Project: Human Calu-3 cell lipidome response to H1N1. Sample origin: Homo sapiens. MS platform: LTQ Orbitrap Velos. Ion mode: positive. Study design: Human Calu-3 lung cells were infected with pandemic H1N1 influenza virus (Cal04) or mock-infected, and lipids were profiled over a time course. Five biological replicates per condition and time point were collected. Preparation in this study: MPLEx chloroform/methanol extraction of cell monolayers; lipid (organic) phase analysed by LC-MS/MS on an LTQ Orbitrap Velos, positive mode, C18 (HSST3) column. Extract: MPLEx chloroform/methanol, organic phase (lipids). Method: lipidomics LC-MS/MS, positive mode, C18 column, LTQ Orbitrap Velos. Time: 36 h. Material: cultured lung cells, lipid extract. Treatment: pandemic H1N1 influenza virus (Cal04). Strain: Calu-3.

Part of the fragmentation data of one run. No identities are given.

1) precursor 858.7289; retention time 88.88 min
183.9612  100; 840.9080  11; 841.6548  9; 184.9635  5;
594.6472  3; 185.9835  3; 840.0410  2; 800.8624  2;
801.6416  2; 608.6390  2; 510.1635  2; 607.4363  2;
675.7490  2; 824.0754  2

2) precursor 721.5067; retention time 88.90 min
183.9753  100; 703.4919  72; 661.6556  48; 663.3953  32;
533.5338  32; 677.5773  31; 704.4205  29; 595.5216  28;
636.2929  27; 702.8783  25; 185.0405  24; 660.9153  19;
538.3788  18; 594.6680  16

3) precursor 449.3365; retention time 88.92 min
431.3856  100; 389.1357  45; 391.2104  33; 432.2729  23;
291.1937  21; 390.4404  17; 407.2577  16; 413.3001  15;
141.1082  11; 142.1363  11; 290.2018  10; 406.0500  10;
239.2380  9; 430.7150  9

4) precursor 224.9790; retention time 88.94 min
207.1700  100; 183.0407  72; 165.1193  33; 164.0960  29;
109.0965  29; 197.7629  26; 179.1754  21; 184.0144  17;
168.1782  17; 125.1626  13; 141.1517  10; 111.1291  9;
208.9359  9; 137.1512  5

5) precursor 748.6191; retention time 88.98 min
183.9879  100; 731.5078  23; 730.4980  23; 729.7113  11;
364.2989  11; 688.0668  10; 185.0631  9; 689.0880  9;
705.5381  8; 690.1455  7; 712.5085  7; 739.7847  6;
704.5487  6; 684.4500  6

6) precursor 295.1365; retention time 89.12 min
277.2381  100; 235.1204  24; 237.0884  22; 259.2640  20;
179.0368  15; 278.1633  12; 249.1823  12; 207.1080  11;
253.0355  8; 157.0706  8; 276.2864  8; 252.2170  7;
267.1939  6; 221.1635  6

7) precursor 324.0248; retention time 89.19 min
264.0023  100; 264.9560  44; 305.2811  9; 307.2539  7;
280.2241  4; 266.0865  3; 209.0970  3; 268.2547  3;
235.1067  3; 221.2473  3; 212.2150  3; 113.1295  2;
279.2325  2; 273.2816  2

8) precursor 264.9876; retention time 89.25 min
222.9763  100; 264.9866  78; 223.9779  51; 224.9786  16;
221.9923  8; 247.9717  5; 241.9877  2; 207.0029  1;
205.9722  1

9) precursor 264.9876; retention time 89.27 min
247.2135  100; 205.1347  23; 223.0892  17; 229.1599  15;
219.1527  13; 206.0978  12; 181.0640  11; 246.1339  11;
207.0394  10; 248.1850  10; 221.1259  10; 137.0218  8;
123.0518  6; 149.0815  6

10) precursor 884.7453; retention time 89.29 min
183.9966  100; 867.6270  29; 866.5631  25; 825.5000  16;
599.5546  13; 824.4529  12; 799.6965  12; 843.1619  9;
842.2133  8; 628.1060  8; 826.2562  7; 504.4264  6;
600.6268  6; 827.5667  6

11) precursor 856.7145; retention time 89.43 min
183.9793  100; 797.9242  8; 839.2179  6; 796.5883  4;
839.9744  4; 573.6011  4; 592.5521  3; 600.7092  3;
770.9396  2; 768.0594  2; 508.4785  2; 799.0393  2;
813.7792  2; 825.3616  2

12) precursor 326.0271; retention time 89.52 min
265.9220  100; 266.9339  37; 265.1631  12; 308.0879  10;
307.1046  6; 309.1929  3; 233.1969  3; 284.1130  2;
282.0819  1; 256.2054  1; 269.2029  1; 267.9996  1;
227.2043  1

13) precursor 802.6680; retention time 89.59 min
183.9795  100; 784.5667  16; 785.2870  12; 489.1253  6;
546.5212  6; 745.3019  5; 574.6942  5; 758.6448  4;
772.7646  4; 793.3716  3; 283.2520  3; 420.4036  3;
593.0504  3; 717.1469  3

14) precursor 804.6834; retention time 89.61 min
184.0156  100; 787.3091  31; 745.6140  26; 591.5139  14;
786.3020  10; 744.2078  9; 185.0701  8; 761.4813  7;
746.4427  7; 621.4872  6; 462.5055  6; 716.2959  6;
682.3804  6; 717.5042  6

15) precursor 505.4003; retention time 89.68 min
487.3695  100; 445.1778  55; 488.3285  42; 447.1492  25;
496.9305  20; 443.3505  8; 462.1068  8; 428.4964  7;
417.2799  7; 463.2048  7; 420.4339  6; 375.3006  6;
389.0063  5; 469.4254  5

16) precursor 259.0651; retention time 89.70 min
241.1592  100; 217.0671  67; 199.1257  52; 240.2122  41;
215.0929  26; 185.2271  24; 242.2103  22; 227.1972  17;
198.1571  16; 121.0795  12; 156.9537  12; 177.1463  10;
189.1319  10; 201.0532  9

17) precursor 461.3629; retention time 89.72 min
443.3023  100; 401.3655  54; 444.2256  44; 289.2303  42;
403.2724  41; 303.0317  18; 402.2448  17; 155.1646  16;
373.2218  16; 405.2816  16; 459.2657  15; 387.1506  14;
419.2033  11; 431.1025  11

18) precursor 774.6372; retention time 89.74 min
184.0350  100; 756.6132  24; 757.6519  12; 714.7208  9;
546.4556  7; 731.7214  7; 765.3781  6; 713.3679  4;
738.7607  4; 481.3376  3; 729.7832  3; 518.5610  3;
620.5181  3; 686.5619  2

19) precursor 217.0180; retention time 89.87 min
199.0908  100; 173.1465  77; 157.0828  64; 155.1523  55;
181.9469  15; 174.0670  13; 175.1439  8; 175.9878  8;
171.1744  5; 185.1654  4; 189.1163  4; 133.0801  3

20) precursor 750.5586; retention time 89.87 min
184.0729  100; 400.9959  31; 185.0764  29; 316.9031  18;
399.9948  12; 398.9932  10; 314.9008  8; 315.9019  6;
95.0854  5; 124.9996  5; 186.0779  5; 722.4319  4;
280.7031  4; 306.8131  3

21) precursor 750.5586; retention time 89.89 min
692.0450  100; 184.0509  52; 732.4785  51; 733.6006  31;
690.3955  26; 665.4119  26; 707.6727  26; 609.7802  22;
689.5608  18; 672.7238  17; 731.7858  15; 714.1686  15;
562.8293  13; 364.1674  12

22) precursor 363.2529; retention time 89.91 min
247.0591  100; 302.9634  74; 345.2314  71; 305.0476  39;
99.0908  28; 148.9765  15; 265.2198  14; 346.1986  14;
321.1723  12; 327.3426  10; 304.0525  9; 307.1317  9;
275.2212  5; 229.2270  5

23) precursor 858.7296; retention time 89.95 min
183.9931  100; 841.6512  15; 840.7582  10; 185.0097  9;
801.0095  4; 601.6017  4; 688.7498  4; 784.6930  4;
840.1053  4; 574.4661  3; 843.0919  3; 771.4098  3;
798.7036  3; 796.7966  3

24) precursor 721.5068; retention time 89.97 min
184.0759  100; 661.4811  53; 703.2064  45; 703.8165  31;
663.3308  27; 704.4675  15; 677.1470  13; 635.5425  11;
636.5931  11; 537.4795  10; 185.0933  10; 659.9386  9;
397.3315  9; 678.2603  8

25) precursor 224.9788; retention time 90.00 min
207.0983  100; 183.0237  25; 97.0965  24; 149.0361  20;
189.1256  20; 197.0822  15; 161.1078  13; 143.0663  13;
109.0583  12; 151.1387  10; 179.0417  5; 142.1200  5

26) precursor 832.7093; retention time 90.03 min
183.9719  100; 814.5516  47; 355.2720  18; 773.4769  12;
745.6755  11; 576.6333  10; 815.6012  10; 429.1992  10;
794.5046  8; 184.9785  7; 601.1345  6; 577.5686  5;
797.1652  5; 775.2257  5
